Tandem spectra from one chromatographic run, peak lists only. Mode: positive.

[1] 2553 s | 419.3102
strong (>30%): 275.081 127.036
medium (5-30%): 293.119 148.943 401.306
weak (<5%): 273.749 410.341 265.277 402.248 289.112

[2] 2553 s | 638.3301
strong (>30%): 582.237 526.175 337.019 394.083 393.080
medium (5-30%): 525.172 338.022 470.115 581.232 239.044

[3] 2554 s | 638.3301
strong (>30%): 582.287 621.455
medium (5-30%): 581.446 620.461
weak (<5%): 526.188 313.342 578.435 448.347 428.719 562.429

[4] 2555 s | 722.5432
strong (>30%): 722.543
medium (5-30%): 184.071
weak (<5%): 185.074 504.166 133.084 291.228 247.202 186.075

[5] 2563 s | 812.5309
strong (>30%): 725.663 627.608 207.948 605.621 714.698 794.553
medium (5-30%): 756.454 594.414 807.149 184.075

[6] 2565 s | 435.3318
strong (>30%): 98.983 210.947
medium (5-30%): 208.950 212.944 322.911
weak (<5%): 324.909 320.913 172.975

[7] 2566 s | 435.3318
strong (>30%): 322.881 320.862
medium (5-30%): 324.949 210.906 417.237
weak (<5%): 141.160 323.983 291.154 213.014 398.989

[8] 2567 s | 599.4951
strong (>30%): 599.493 95.084 109.100 123.115 121.100 93.069 263.233 133.099 135.115 107.084

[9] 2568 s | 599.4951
strong (>30%): 319.216 263.115 581.256 582.310 541.280 543.259 590.934 339.357
medium (5-30%): 514.132 539.190

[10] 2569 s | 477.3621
strong (>30%): 459.445 460.297 419.292
medium (5-30%): 417.263 421.457 415.216 433.099 468.978 461.449 458.308

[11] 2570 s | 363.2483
strong (>30%): 157.099 159.114 149.021
medium (5-30%): 149.130 109.100 123.115 322.847 95.084 121.099 231.918

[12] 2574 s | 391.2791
strong (>30%): 279.084 148.978
medium (5-30%): 113.033 261.080 166.953 71.102 373.250
weak (<5%): 251.049 374.247

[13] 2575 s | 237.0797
strong (>30%): 195.033 116.967
medium (5-30%): 134.977 237.080
weak (<5%): 152.987 227.922

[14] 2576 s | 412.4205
strong (>30%): 301.137
medium (5-30%): 189.013 171.003 128.069 111.043
weak (<5%): 328.075 370.125 297.275 128.952 101.058

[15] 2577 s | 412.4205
strong (>30%): 395.258 394.178 352.172 301.156
medium (5-30%): 353.895 377.259 371.235 356.150 367.139 348.830

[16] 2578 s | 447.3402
strong (>30%): 288.997 429.405 141.185 307.272
medium (5-30%): 387.182 389.353 412.207 393.252 431.163 149.024

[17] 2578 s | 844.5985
strong (>30%): 264.265
medium (5-30%): 184.071 252.265 282.275 120.964 339.285
weak (<5%): 340.288 386.271 504.507 256.259

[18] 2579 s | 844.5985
strong (>30%): 506.281 505.226 502.563 826.691 264.290 459.298
medium (5-30%): 659.801 520.557 460.329 408.310

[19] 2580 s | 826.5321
strong (>30%): 826.533 767.555 641.592
medium (5-30%): 808.791 184.048 766.535 809.560 606.454 739.700 725.159

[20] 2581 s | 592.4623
strong (>30%): 104.106 592.461
medium (5-30%): 184.071
weak (<5%): 124.998

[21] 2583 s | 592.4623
strong (>30%): 575.452 574.353 531.402 557.299 584.383 515.446
medium (5-30%): 533.499 532.507 507.150 549.246

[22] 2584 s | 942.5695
strong (>30%): 857.503 925.684 924.705 882.495 923.788
medium (5-30%): 785.688 855.607 585.223 822.688 593.530

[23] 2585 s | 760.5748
strong (>30%): 184.040 742.659
medium (5-30%): 619.641 743.655 575.624 281.100
weak (<5%): 505.338 547.367 663.527 504.160

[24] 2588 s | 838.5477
strong (>30%): 779.610 653.593 620.531 778.562 782.524
medium (5-30%): 751.753 368.385 821.625 574.262 790.664

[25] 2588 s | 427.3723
strong (>30%): 111.043 129.053 101.058
medium (5-30%): 269.207 143.045 307.256 147.064
weak (<5%): 99.116 334.076 165.022

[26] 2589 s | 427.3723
strong (>30%): 269.149
medium (5-30%): 287.165 410.388 128.970 409.227 307.269
weak (<5%): 111.056 383.474 141.126 251.150

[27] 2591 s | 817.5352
strong (>30%): 799.624 461.242 645.468 800.577 463.164
medium (5-30%): 543.501 599.311 184.081 799.017 576.223

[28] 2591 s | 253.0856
strong (>30%): 168.982 108.925 229.920 116.966 195.033
medium (5-30%): 132.961 239.915 150.954 193.000 126.935

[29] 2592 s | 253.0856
strong (>30%): 235.156 195.026 211.033 193.080 59.055
medium (5-30%): 217.184 207.135 169.060 175.066 197.104

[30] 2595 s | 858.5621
strong (>30%): 771.497 183.992 673.724 799.795 840.640 841.617 773.732 814.498 826.180 836.463

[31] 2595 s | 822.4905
strong (>30%): 219.171 368.153 325.148 822.491 586.316 386.163 164.004
medium (5-30%): 282.143 241.153 604.327

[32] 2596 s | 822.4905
strong (>30%): 586.334 604.314 766.431
medium (5-30%): 368.112 386.126 382.171 325.116
weak (<5%): 765.416 588.402 548.367

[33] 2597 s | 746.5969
strong (>30%): 184.031
medium (5-30%): 605.620 364.272 729.484 547.272 728.693 728.073
weak (<5%): 687.594 383.210 561.632

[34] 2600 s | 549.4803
strong (>30%): 549.480 95.084 377.392 109.100 135.115 121.099 97.100
medium (5-30%): 123.115 137.131 237.218

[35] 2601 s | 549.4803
strong (>30%): 531.437
medium (5-30%): 493.292 237.245 540.889 239.247 532.438 489.420 219.245
weak (<5%): 541.572 513.251

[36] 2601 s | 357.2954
strong (>30%): 316.853 115.037 267.963
medium (5-30%): 326.848 287.001 227.922 357.300
weak (<5%): 298.841 285.005 317.857

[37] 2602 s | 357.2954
strong (>30%): 245.190 339.218
medium (5-30%): 115.053 133.048 340.243 113.136 227.181 297.257 269.291
weak (<5%): 313.030

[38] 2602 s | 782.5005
strong (>30%): 219.171 260.161 346.171
medium (5-30%): 184.071 303.166 146.979 599.492
weak (<5%): 577.509 723.481 227.197

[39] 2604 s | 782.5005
strong (>30%): 564.440 723.620 346.158 260.125
medium (5-30%): 303.197 599.619
weak (<5%): 563.374 219.173 184.123 764.691

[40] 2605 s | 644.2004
strong (>30%): 595.197 627.607 357.158 447.016 445.203 373.079 381.226
medium (5-30%): 626.575 371.156 459.313

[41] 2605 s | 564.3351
strong (>30%): 219.171 260.161
medium (5-30%): 346.171
weak (<5%): 133.084 303.167

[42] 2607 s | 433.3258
strong (>30%): 98.983 149.021
medium (5-30%): 210.947 208.950
weak (<5%): 433.321 417.032 176.911 322.908 287.899

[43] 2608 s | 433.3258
strong (>30%): 289.058 275.079 320.887 322.914 141.088 127.056
medium (5-30%): 293.191 85.098 318.872 307.194

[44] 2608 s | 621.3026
strong (>30%): 621.301
medium (5-30%): 433.148 509.177 271.202 279.110 335.172 453.116 223.048 215.140
weak (<5%): 377.085

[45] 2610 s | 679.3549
strong (>30%): 662.393 661.170
medium (5-30%): 619.468 618.503 623.530 184.124 621.413 609.365 491.586 353.374

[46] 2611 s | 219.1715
strong (>30%): 145.147 163.186 201.116 191.227
medium (5-30%): 177.972 161.015 203.144 202.047 177.145 173.073

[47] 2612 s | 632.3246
strong (>30%): 576.236 615.184 614.182 562.163 574.234 546.964 596.371 544.312 588.819 571.832

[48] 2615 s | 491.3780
strong (>30%): 473.395 431.140
medium (5-30%): 474.318 482.058 395.092 446.446 445.542 433.213 405.839 447.806

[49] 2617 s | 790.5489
strong (>30%): 605.724 731.559 772.666 605.048 747.538 758.595 591.438
medium (5-30%): 183.953 773.690 572.195

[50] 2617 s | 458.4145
strong (>30%): 174.146 458.414 325.306
medium (5-30%): 156.136 440.404
weak (<5%): 98.095 116.105 192.157 114.090

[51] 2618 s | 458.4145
strong (>30%): 325.268 458.414 174.074
medium (5-30%): 440.357 441.287
weak (<5%): 326.284 156.117 174.943 398.444 403.120

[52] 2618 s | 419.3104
strong (>30%): 149.021
medium (5-30%): 117.068
weak (<5%): 363.097 231.003 169.805 337.383 176.978 196.926 110.975 143.047

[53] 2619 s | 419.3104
strong (>30%): 275.091 127.127 293.103 148.989
medium (5-30%): 401.329 85.090
weak (<5%): 402.258 288.970 303.277 261.243

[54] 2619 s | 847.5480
strong (>30%): 219.171
medium (5-30%): 205.155 184.071 334.171 280.969 149.108 163.109
weak (<5%): 526.226 298.974 663.749

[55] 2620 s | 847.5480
strong (>30%): 770.658 552.481 829.636
medium (5-30%): 662.747 798.488 788.759 580.335 769.871 298.942 219.098

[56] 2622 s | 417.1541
strong (>30%): 361.079 335.225 279.078
medium (5-30%): 304.983 399.214 215.080 222.956 228.895 400.361 271.240

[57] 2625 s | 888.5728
strong (>30%): 801.503
medium (5-30%): 767.628 871.422 832.517 870.386 828.627 804.179 826.402 498.313 510.539

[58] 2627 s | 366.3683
strong (>30%): 366.365 284.314
medium (5-30%): 309.031 349.242 348.143 285.320
weak (<5%): 306.160 340.162 330.264 331.133

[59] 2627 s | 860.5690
strong (>30%): 184.070 773.497
medium (5-30%): 185.074 207.995 283.015 712.766 216.797 617.473 767.220
weak (<5%): 632.739

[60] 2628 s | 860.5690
strong (>30%): 773.527 843.649 842.587
medium (5-30%): 521.394 740.848 775.384 675.760 801.666 477.341 802.669

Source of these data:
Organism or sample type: Homo sapiens
MS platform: LTQ Orbitrap Velos
Sample: extract: MPLEx chloroform/methanol, organic phase (lipids); material: cultured lung cells, lipid extract; time: 48 h; treatment: pandemic H1N1 influenza virus (Cal04); method: lipidomics LC-MS/MS, positive mode, C18 column, LTQ Orbitrap Velos; strain: Calu-3
Data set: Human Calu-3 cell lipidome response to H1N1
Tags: omics, lipidomics, H7N9
Accession: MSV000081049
